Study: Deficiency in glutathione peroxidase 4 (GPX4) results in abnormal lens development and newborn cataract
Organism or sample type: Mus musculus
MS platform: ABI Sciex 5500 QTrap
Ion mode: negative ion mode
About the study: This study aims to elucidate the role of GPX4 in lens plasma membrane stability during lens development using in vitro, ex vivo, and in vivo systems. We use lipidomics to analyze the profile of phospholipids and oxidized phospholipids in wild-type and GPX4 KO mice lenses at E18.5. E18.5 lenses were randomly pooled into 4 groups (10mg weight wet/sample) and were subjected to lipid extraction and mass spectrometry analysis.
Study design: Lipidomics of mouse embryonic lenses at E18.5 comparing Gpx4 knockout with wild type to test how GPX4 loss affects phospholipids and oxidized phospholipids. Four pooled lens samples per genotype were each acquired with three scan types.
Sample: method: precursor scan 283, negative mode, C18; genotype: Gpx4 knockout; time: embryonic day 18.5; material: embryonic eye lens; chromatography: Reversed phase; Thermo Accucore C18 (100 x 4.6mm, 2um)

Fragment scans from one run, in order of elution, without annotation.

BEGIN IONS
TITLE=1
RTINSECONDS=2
432.60 100
END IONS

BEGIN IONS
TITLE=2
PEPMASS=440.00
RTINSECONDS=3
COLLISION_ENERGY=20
172.22 19
223.05 13
252.09 13
267.08 16
267.96 19
276.00 13
297.93 13
319.95 22
324.07 16
329.97 16
335.97 27
352.17 20
353.91 42
355.87 14
359.93 34
376.00 17
380.00 41
392.55 23
399.92 31
419.93 48
421.85 43
439.92 100
END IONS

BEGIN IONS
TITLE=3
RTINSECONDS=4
597.25 100
END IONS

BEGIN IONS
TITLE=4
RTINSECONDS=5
451.71 50
456.40 100
END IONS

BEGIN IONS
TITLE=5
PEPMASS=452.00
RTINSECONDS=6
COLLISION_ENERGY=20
153.12 18
175.05 9
193.00 14
201.02 10
278.97 9
303.97 14
307.93 21
312.07 12
324.01 16
331.92 11
343.97 15
348.05 14
351.99 14
352.88 40
371.99 22
381.92 14
392.02 40
405.92 15
411.94 24
415.80 43
431.91 25
451.90 100
END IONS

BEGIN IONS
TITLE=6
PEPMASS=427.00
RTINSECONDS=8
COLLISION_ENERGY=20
241.08 9
262.99 9
300.96 8
303.01 25
304.97 9
307.01 11
318.98 7
321.00 8
322.97 17
326.99 11
338.93 8
340.98 7
342.95 21
346.97 20
352.81 8
354.86 7
359.00 10
366.98 27
386.94 25
406.92 42
408.93 9
426.94 100
END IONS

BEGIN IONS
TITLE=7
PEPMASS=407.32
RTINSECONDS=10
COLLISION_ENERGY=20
147.00 7
205.20 6
239.00 10
263.00 8
274.90 21
292.92 33
293.89 11
301.03 10
303.02 20
306.99 11
310.89 19
317.02 6
319.00 6
322.99 11
326.95 13
342.96 13
346.97 31
358.91 7
366.95 25
386.93 25
388.92 9
406.96 100
END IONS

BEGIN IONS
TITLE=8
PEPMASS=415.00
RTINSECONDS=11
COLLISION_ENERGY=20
211.20 17
227.05 10
244.98 7
255.07 7
270.95 9
287.01 6
290.94 21
300.99 5
304.95 10
306.98 18
311.04 26
315.01 15
317.02 6
328.95 9
331.04 11
334.96 24
354.92 18
355.08 6
374.96 23
394.93 27
396.82 15
414.96 100
END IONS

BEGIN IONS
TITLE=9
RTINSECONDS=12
607.00 100
END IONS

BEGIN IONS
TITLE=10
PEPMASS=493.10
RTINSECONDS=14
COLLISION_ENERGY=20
302.98 10
308.99 23
311.01 10
320.99 10
325.07 17
328.94 23
341.06 10
345.02 13
346.96 10
348.98 22
364.99 11
368.99 29
384.92 11
388.91 24
392.86 18
404.95 11
412.87 18
432.93 26
452.91 12
472.91 41
492.93 100
493.39 11
END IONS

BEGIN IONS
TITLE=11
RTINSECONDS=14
406.67 100
END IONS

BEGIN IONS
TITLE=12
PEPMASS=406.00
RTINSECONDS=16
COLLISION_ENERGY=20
129.04 7
148.01 11
151.02 9
156.04 16
172.22 12
173.35 16
187.13 7
232.99 15
233.89 12
238.02 11
282.00 13
297.93 14
301.95 32
305.94 28
326.00 20
342.00 8
346.01 30
361.99 14
365.97 32
385.97 25
388.29 11
405.96 100
END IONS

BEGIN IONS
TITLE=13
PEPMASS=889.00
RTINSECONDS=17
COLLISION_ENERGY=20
328.96 26
341.02 26
380.96 26
406.99 100
458.90 51
471.88 26
472.92 31
482.97 26
488.97 38
535.00 31
536.92 33
549.89 38
568.91 85
582.86 36
616.96 38
625.08 46
684.85 95
704.80 72
761.47 33
808.85 31
868.83 49
888.85 67
END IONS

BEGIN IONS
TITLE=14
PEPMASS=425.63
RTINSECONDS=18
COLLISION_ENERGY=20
123.00 7
172.27 23
256.01 6
300.03 31
304.07 10
318.03 32
321.98 9
325.96 13
338.05 32
340.03 12
341.15 10
345.91 8
348.09 7
353.79 17
354.06 21
355.00 10
357.89 8
361.81 50
366.01 12
386.05 40
406.13 25
425.92 100
END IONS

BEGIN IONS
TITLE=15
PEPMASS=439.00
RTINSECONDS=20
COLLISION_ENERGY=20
245.02 7
255.00 8
265.12 4
294.94 10
299.00 5
310.95 7
314.98 17
319.02 8
330.91 6
334.94 5
339.01 19
340.93 5
350.96 7
352.91 12
354.96 16
358.92 16
374.88 17
378.90 20
398.97 19
418.94 27
420.91 6
438.93 100
END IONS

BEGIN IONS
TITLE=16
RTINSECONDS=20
458.25 100
END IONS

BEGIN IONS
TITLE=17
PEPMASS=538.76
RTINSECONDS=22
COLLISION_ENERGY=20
112.96 12
302.97 11
307.07 14
310.96 11
321.04 9
327.00 8
335.00 10
350.94 14
352.99 16
368.99 12
374.98 9
394.94 11
410.95 10
413.00 9
414.95 10
434.88 14
438.93 11
492.71 15
498.88 27
518.91 54
520.80 24
538.92 100
END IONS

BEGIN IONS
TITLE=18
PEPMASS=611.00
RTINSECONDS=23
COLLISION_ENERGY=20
298.93 15
314.95 20
342.96 23
361.00 17
386.94 26
402.96 51
406.97 31
422.92 26
424.90 17
427.31 17
430.98 19
444.91 20
446.93 24
451.05 19
466.95 21
486.92 17
490.92 25
510.95 17
530.90 41
550.89 30
590.95 20
610.93 100
END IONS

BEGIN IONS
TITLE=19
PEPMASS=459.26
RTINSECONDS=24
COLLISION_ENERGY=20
247.02 7
299.06 7
311.01 7
313.00 8
315.05 20
320.95 7
333.05 8
334.96 19
339.02 8
349.00 7
351.02 7
354.95 16
356.95 7
359.06 7
372.98 9
374.94 20
378.94 17
390.93 11
418.94 24
438.91 25
458.89 100
459.66 9
END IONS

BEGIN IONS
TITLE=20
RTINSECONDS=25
455.29 30
497.57 100
END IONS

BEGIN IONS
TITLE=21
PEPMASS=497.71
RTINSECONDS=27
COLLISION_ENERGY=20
240.99 25
305.94 19
311.29 16
325.17 48
325.99 22
329.96 15
334.00 49
354.01 37
369.99 25
372.91 17
373.92 33
377.94 17
391.91 27
394.06 19
410.04 15
418.10 33
429.89 29
437.93 27
457.91 25
477.91 40
479.73 16
497.94 100
END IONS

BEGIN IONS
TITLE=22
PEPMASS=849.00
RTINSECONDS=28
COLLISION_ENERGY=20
333.05 32
342.98 43
382.95 40
386.86 26
392.95 51
412.96 29
487.02 34
490.90 35
496.95 34
505.00 31
520.87 41
526.90 32
534.87 35
540.90 60
551.00 32
556.83 43
567.72 35
604.92 49
808.83 51
828.90 75
830.92 35
848.90 100
END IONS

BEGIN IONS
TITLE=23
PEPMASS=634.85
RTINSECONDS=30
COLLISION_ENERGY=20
306.97 23
342.98 28
355.01 19
366.95 20
368.90 20
390.98 19
402.95 19
406.93 18
410.98 18
430.95 21
450.90 33
470.91 22
490.90 20
510.92 26
530.90 21
534.93 41
550.88 18
554.94 38
574.90 19
594.90 33
614.95 51
634.87 100
END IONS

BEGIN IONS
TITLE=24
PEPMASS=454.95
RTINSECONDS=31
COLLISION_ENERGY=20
217.02 7
271.05 6
290.93 10
303.04 13
306.95 7
310.99 54
315.08 12
327.09 6
329.00 7
330.99 32
332.91 8
334.95 7
346.92 8
350.96 16
354.96 16
374.97 22
391.00 7
394.93 24
414.92 37
434.90 20
436.80 17
454.92 100
END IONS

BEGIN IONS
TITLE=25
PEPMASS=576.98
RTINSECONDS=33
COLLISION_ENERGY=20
301.08 12
333.05 13
340.95 13
342.99 17
346.98 12
353.00 18
373.00 24
384.98 16
386.97 11
392.96 36
394.92 25
412.99 37
432.94 18
436.96 12
438.94 14
452.93 35
456.94 23
476.90 26
516.90 14
536.90 21
556.87 23
576.93 100
END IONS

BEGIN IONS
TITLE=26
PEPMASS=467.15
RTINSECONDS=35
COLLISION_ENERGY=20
249.21 10
251.08 8
255.00 8
298.99 7
303.03 17
322.97 30
331.00 7
338.96 19
340.99 7
342.96 19
347.04 8
358.96 11
362.94 10
366.97 10
370.82 32
386.92 25
388.95 9
406.93 21
426.93 28
446.89 39
448.90 7
466.91 100
END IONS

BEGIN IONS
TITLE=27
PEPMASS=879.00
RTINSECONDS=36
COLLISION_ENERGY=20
309.10 25
322.96 50
365.01 35
368.94 30
411.08 33
432.91 38
510.93 30
518.87 25
539.00 30
552.93 47
564.88 42
569.02 37
571.98 43
574.98 40
576.06 47
584.85 30
624.80 30
630.95 73
654.85 42
658.80 30
838.83 32
878.81 100
END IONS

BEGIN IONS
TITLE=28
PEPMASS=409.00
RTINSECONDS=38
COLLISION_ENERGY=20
129.05 7
237.00 5
276.99 6
284.95 5
292.86 5
294.86 6
299.18 5
302.98 15
304.98 40
309.03 7
312.89 9
316.96 8
320.94 12
325.06 9
328.91 20
344.91 5
348.95 15
368.92 13
372.74 18
388.95 26
390.92 19
408.92 100
END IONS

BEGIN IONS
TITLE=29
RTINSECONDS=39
406.11 100
END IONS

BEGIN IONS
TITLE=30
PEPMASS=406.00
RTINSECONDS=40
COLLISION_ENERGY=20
107.20 5
128.97 15
172.09 12
173.12 5
186.12 13
187.10 10
191.08 9
232.99 28
261.99 6
297.98 12
302.02 5
306.07 12
319.93 8
322.06 10
325.97 10
338.03 5
342.04 13
345.99 7
360.06 7
365.92 20
385.99 36
405.96 100
END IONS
